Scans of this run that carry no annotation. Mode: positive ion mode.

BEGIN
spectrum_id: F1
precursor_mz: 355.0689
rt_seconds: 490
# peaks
75.0263=47
77.0053=71
85.0672=43
95.0185=53
95.0846=82
107.0536=53
107.0892=45
131.0905=114
135.0851=88
147.0812=51
147.1189=43
161.1018=51
175.0584=51
215.1827=48
243.8490=45
295.2854=67
313.2932=199
331.3069=999
332.3087=172
333.2992=51
349.3075=98
355.0682=77
END

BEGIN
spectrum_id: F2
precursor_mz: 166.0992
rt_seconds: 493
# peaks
124.0875=999
166.0987=853
END

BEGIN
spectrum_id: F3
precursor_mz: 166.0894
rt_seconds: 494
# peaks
81.0430=107
84.0408=85
85.0469=116
109.0978=97
124.0863=999
125.0883=239
148.0845=210
149.0680=79
END

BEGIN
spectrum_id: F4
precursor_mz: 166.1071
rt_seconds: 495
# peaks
84.0460=92
107.0577=48
124.0878=999
125.0913=85
148.0908=51
152.9645=48
END

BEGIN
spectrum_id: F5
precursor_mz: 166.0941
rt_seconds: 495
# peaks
83.0600=60
124.0869=999
125.0718=103
126.0716=48
140.0717=44
142.9700=55
166.0975=990
END

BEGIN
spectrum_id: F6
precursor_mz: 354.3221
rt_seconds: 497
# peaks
89.0388=73
95.0146=159
111.1177=119
131.0674=76
137.1336=86
145.1066=64
147.0733=82
149.0804=73
181.1201=61
215.1815=82
229.1948=104
269.2410=67
285.0080=122
313.2856=177
314.3026=260
315.3051=150
329.2962=211
330.2850=61
331.3054=999
332.3073=116
349.3214=140
354.3185=776
END

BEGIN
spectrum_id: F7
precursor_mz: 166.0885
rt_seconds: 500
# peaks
83.0616=47
123.0617=40
123.9341=40
124.0871=999
125.0735=161
148.0920=76
149.0718=94
END

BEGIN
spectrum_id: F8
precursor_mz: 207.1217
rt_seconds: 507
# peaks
149.0685=91
151.0538=64
153.0518=48
165.1154=392
166.1009=137
202.8588=59
207.1250=999
END

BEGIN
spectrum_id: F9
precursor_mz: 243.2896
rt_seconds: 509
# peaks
85.1015=999
99.1174=403
151.0932=354
175.1263=354
188.0433=274
202.1391=467
231.9006=500
243.2879=612
END

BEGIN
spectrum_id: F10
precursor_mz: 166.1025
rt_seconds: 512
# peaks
120.0651=42
124.0510=47
124.0868=999
124.1144=44
125.0803=101
137.0697=57
139.0604=57
149.0582=51
150.0699=57
END

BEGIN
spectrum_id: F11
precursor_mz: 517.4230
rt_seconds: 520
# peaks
84.0429=91
98.9832=64
104.0688=101
131.0699=87
147.0554=767
148.0563=94
167.0752=104
185.1186=87
213.1229=71
255.1108=114
281.0436=84
300.0521=67
326.9594=71
351.2906=64
434.3832=71
475.2071=57
491.1168=138
505.3276=64
515.1706=77
515.3544=999
515.5652=121
517.4171=895
END

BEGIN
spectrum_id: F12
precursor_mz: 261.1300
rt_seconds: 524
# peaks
87.0454=101
109.0993=83
122.0810=48
174.0453=45
175.0711=58
201.0806=63
229.1358=45
250.8811=73
261.1320=999
END

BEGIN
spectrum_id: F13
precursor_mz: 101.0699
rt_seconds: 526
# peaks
85.0287=101
101.0710=999
END

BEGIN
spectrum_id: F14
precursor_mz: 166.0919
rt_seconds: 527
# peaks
84.0454=87
122.0712=47
124.0868=999
125.0731=65
148.0885=55
END

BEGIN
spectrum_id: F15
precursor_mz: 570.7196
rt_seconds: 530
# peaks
131.0901=80
175.1271=69
178.1168=83
184.8923=69
222.1558=77
231.1254=75
233.1826=89
248.8892=61
281.2972=69
283.2616=127
298.2659=94
338.2807=66
342.1884=64
363.8511=97
371.2421=72
438.7865=89
532.4112=86
548.3004=94
549.5099=66
560.1689=127
567.3239=89
570.7178=999
END

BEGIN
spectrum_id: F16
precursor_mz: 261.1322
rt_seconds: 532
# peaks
90.9758=66
119.0833=81
175.0638=98
188.0721=58
195.1201=55
203.8794=69
218.1104=55
243.1791=55
259.1129=49
261.1318=999
END

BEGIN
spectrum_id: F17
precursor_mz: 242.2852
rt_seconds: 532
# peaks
85.1003=64
186.1014=39
196.0876=23
198.0884=32
205.0905=35
227.1206=32
239.1090=65
242.2860=999
END

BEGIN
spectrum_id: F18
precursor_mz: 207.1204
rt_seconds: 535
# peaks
84.0461=62
104.9948=57
109.0762=59
126.1025=65
137.0360=57
148.0898=93
149.0783=59
165.1129=521
166.0943=349
189.1036=46
207.1241=999
END

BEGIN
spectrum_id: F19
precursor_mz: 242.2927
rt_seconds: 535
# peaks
85.1004=999
200.9349=861
215.0985=431
END

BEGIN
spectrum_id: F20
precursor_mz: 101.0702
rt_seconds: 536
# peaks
93.0578=55
101.0703=999
END

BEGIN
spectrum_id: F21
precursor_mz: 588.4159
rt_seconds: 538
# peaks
81.0330=349
117.0915=627
127.1113=256
186.1019=349
199.0954=383
204.1097=302
215.1359=325
237.1577=476
264.2681=279
273.1901=349
276.0025=290
288.9323=279
305.8647=407
363.9131=407
379.7308=314
430.2874=267
455.9735=267
558.0134=964
559.0146=314
585.4146=337
585.4709=662
586.0495=999
END

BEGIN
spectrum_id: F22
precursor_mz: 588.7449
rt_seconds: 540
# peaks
87.0448=518
90.9768=392
146.9786=464
175.1355=392
248.1613=518
254.0547=428
266.9148=428
267.1780=624
273.1870=482
306.2113=589
310.3091=749
316.9356=589
327.3347=392
349.9608=589
387.2651=999
475.9949=464
554.2376=874
558.0241=535
585.5461=428
586.0687=553
586.4800=589
587.0500=642
END

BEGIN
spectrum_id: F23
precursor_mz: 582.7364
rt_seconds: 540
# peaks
81.0316=595
115.0782=226
117.0861=326
135.1052=143
138.0504=148
175.1287=174
186.1263=321
215.1434=178
233.1793=148
244.1752=148
248.1674=152
281.3024=165
284.2887=161
298.3083=565
302.2072=396
303.2071=143
466.3016=239
535.5159=291
563.5416=148
564.5741=999
565.5764=230
566.5788=295
END

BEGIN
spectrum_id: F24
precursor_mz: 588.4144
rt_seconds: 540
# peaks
117.0928=812
124.0949=550
148.0446=462
175.1347=424
186.1247=337
211.1245=412
233.1668=350
272.3216=424
291.2239=387
310.3189=550
327.3325=412
329.1910=350
362.0700=337
380.2397=450
447.2907=375
450.4046=412
546.4440=412
558.0194=999
585.4185=362
585.4648=437
586.0475=450
586.6522=474
END

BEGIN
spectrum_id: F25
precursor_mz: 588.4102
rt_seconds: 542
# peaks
81.0344=316
125.9944=275
151.0880=255
156.0972=285
157.1238=489
186.1204=347
190.8932=285
204.1526=255
204.9746=296
215.1451=347
233.1669=255
244.1759=398
273.1814=275
275.1005=336
367.2703=265
371.7372=265
455.9858=336
487.7165=336
517.5952=265
559.0173=265
565.5457=265
586.0460=999
END

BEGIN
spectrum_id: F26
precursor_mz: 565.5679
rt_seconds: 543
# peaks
117.0908=128
175.1355=176
184.8898=66
208.9138=75
223.1479=78
233.1740=87
281.2947=235
282.2793=814
283.2805=71
299.3024=82
300.3062=117
309.3199=89
310.3069=812
311.3153=359
327.3401=167
329.3392=64
381.3605=66
547.5632=80
561.3724=101
562.3399=155
563.3987=142
565.5698=999
END

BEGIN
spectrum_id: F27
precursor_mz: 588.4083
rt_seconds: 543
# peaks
81.0316=712
115.0746=346
117.0913=465
126.0704=297
175.1388=574
208.9129=307
250.8533=287
275.2337=247
283.1018=297
287.1964=316
302.2001=257
311.3094=376
421.2425=267
436.3552=287
525.3442=316
531.2313=257
557.9773=297
558.0242=267
565.5146=307
585.4460=257
585.4788=277
586.0449=999
END

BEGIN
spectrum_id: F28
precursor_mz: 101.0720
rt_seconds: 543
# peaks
83.0713=54
84.0436=30
101.0715=999
END

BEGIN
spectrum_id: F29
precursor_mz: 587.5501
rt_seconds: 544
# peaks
80.9521=231
172.0083=113
186.1246=128
198.1315=108
199.1324=118
204.0683=177
233.1751=217
267.1862=197
313.1963=128
323.2206=108
325.2701=118
384.7502=153
389.2287=108
409.2761=128
409.7712=148
413.9853=108
438.2778=138
445.2762=113
558.0226=167
559.0146=108
561.3785=128
587.5538=999
END

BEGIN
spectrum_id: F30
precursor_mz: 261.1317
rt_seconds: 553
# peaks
135.1151=41
148.0459=53
216.0356=72
218.1107=55
261.1311=999
END

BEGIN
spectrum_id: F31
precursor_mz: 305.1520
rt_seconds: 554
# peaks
120.0827=456
125.0162=630
212.2473=717
217.0749=391
239.0254=934
245.1301=717
303.0463=391
303.1392=999
END

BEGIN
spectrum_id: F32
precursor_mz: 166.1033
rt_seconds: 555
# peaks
84.0438=55
124.0871=999
125.0902=88
END

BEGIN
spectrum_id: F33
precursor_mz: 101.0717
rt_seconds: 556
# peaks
83.0694=25
101.0710=999
END

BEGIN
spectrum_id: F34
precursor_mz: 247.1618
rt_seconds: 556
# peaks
95.0142=47
107.9712=114
124.0864=999
148.0839=74
151.0876=47
162.0425=40
165.1131=64
184.9657=44
185.1001=62
189.1186=49
206.1348=78
206.1576=40
231.0977=56
247.1646=214
END

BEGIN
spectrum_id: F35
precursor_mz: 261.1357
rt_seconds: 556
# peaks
123.1161=47
124.0871=54
128.0470=62
136.0872=104
164.1103=67
175.0667=85
188.0671=47
200.1192=67
205.0581=62
244.1514=44
261.1320=999
END

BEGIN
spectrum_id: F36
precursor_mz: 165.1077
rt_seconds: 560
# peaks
83.0601=98
124.0872=999
138.0670=44
148.0873=82
149.0705=46
END

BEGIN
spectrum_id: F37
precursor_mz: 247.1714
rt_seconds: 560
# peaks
83.0624=71
124.0869=999
125.0881=58
138.1095=51
141.0466=61
148.0892=104
165.1122=84
173.1176=48
201.1640=61
206.1469=43
207.1431=48
230.1280=69
233.1199=56
247.1691=135
END

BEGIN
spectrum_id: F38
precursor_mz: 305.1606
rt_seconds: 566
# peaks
91.0502=51
113.0587=71
163.9144=24
195.1146=44
200.1218=36
212.2371=63
264.1251=28
277.1338=24
303.1403=34
305.1588=999
END

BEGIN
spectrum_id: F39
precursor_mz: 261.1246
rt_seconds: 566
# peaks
137.0873=999
158.9640=555
174.0617=500
176.0666=527
178.1034=721
218.1180=749
245.1041=832
259.1099=666
END

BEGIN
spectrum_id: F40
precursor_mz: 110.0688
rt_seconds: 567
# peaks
88.0012=140
92.0510=50
110.0715=999
END

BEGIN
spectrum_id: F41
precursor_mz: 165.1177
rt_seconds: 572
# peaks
83.0607=121
123.0774=41
123.0941=87
124.0868=999
125.0721=202
148.0834=106
END

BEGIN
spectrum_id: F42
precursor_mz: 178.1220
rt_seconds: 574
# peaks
80.0513=44
119.0500=101
127.0626=48
134.0676=44
136.0981=44
137.0887=72
137.1033=61
138.0797=42
149.1177=48
161.0661=42
178.1246=999
END

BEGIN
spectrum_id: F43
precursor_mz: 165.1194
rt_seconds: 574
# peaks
81.0317=60
83.0741=97
84.0408=52
105.0347=44
123.0868=46
124.0858=999
125.0859=77
148.0879=203
149.0702=158
END

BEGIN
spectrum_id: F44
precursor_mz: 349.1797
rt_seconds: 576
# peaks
129.0687=59
151.1052=50
170.0285=53
205.1127=64
211.1015=79
211.1664=67
228.0896=64
228.2102=56
249.1097=73
293.1324=73
293.1888=56
333.1505=50
347.1359=50
347.2938=76
349.1832=999
END

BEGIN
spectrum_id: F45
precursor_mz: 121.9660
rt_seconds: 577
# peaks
121.0801=316
121.9683=974
122.0708=999
122.0968=797
END

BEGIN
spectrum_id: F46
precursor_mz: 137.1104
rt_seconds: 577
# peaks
95.0614=142
96.0608=73
120.0768=93
137.1081=999
END

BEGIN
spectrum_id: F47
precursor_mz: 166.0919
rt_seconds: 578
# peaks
84.0462=99
124.0863=999
125.0864=117
149.0865=44
END

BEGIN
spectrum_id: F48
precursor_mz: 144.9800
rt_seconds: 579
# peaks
85.0389=215
103.0490=49
104.0458=121
121.9665=999
131.9619=178
144.9821=280
END

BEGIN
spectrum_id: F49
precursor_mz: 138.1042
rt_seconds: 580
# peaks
122.0896=62
138.1028=999
END

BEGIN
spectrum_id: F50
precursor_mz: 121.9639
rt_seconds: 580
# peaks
79.0568=999
83.0618=709
END

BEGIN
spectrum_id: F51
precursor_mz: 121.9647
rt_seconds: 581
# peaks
80.9408=116
82.0618=161
121.9663=999
END

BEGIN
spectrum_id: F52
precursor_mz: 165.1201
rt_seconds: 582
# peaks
82.0554=49
106.9893=46
123.9243=45
124.0880=999
125.0717=115
147.0976=71
148.0878=97
149.0743=72
END

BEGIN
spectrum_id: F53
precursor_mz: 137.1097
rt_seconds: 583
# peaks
96.0659=84
96.0818=72
109.0778=191
110.0715=87
121.0875=69
122.0696=93
122.0854=84
123.0807=129
137.1073=999
END

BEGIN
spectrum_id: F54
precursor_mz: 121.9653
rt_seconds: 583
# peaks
81.0449=309
83.0592=309
121.9671=999
END

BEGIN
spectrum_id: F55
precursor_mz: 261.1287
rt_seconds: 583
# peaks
90.9804=70
91.9816=74
149.0942=43
151.1298=57
161.0900=41
164.1193=36
191.0216=74
192.0760=43
193.0721=51
220.9496=36
243.1653=34
261.1303=999
END

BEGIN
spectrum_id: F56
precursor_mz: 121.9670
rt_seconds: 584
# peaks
79.0514=157
95.0612=189
106.0651=163
121.9669=999
END

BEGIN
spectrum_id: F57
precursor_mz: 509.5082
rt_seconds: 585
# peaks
96.0816=49
226.2238=78
229.1632=40
243.2398=57
253.2686=129
254.0414=49
254.2495=999
255.2559=129
271.2716=226
281.2968=156
282.2783=460
283.2747=180
284.2807=59
299.2912=46
309.3282=68
453.2404=42
506.3302=49
506.9919=49
507.3542=63
507.4535=89
507.8047=46
509.5045=783
END

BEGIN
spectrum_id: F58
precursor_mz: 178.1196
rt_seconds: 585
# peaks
91.0545=65
119.0391=103
122.0994=45
133.0802=70
136.0881=55
161.0742=55
178.1236=999
END

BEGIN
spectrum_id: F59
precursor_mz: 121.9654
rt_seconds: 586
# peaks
121.0748=503
121.9692=999
122.0688=328
122.0975=803
END

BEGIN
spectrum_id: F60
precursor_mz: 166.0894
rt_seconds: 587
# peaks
83.0625=128
84.0428=42
124.0869=999
125.0707=106
125.0859=78
148.0856=106
150.0668=41
END

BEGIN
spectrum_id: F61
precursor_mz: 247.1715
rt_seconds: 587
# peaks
124.0861=999
125.0881=127
163.1045=49
165.1133=82
189.1164=58
247.1693=247
END

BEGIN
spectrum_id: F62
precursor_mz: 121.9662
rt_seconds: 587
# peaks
82.0670=200
94.0441=146
95.0570=220
105.0728=246
107.0601=146
121.9660=999
END

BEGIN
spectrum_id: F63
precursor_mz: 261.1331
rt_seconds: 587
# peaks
90.9764=52
121.0578=43
187.0734=66
190.8884=61
204.1407=68
220.8662=63
227.9736=59
259.1136=140
261.1323=999
END

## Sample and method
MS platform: maXis
Study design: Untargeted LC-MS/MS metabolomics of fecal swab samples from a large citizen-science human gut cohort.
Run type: blank
Title: AmericanGut3K dataset
Repository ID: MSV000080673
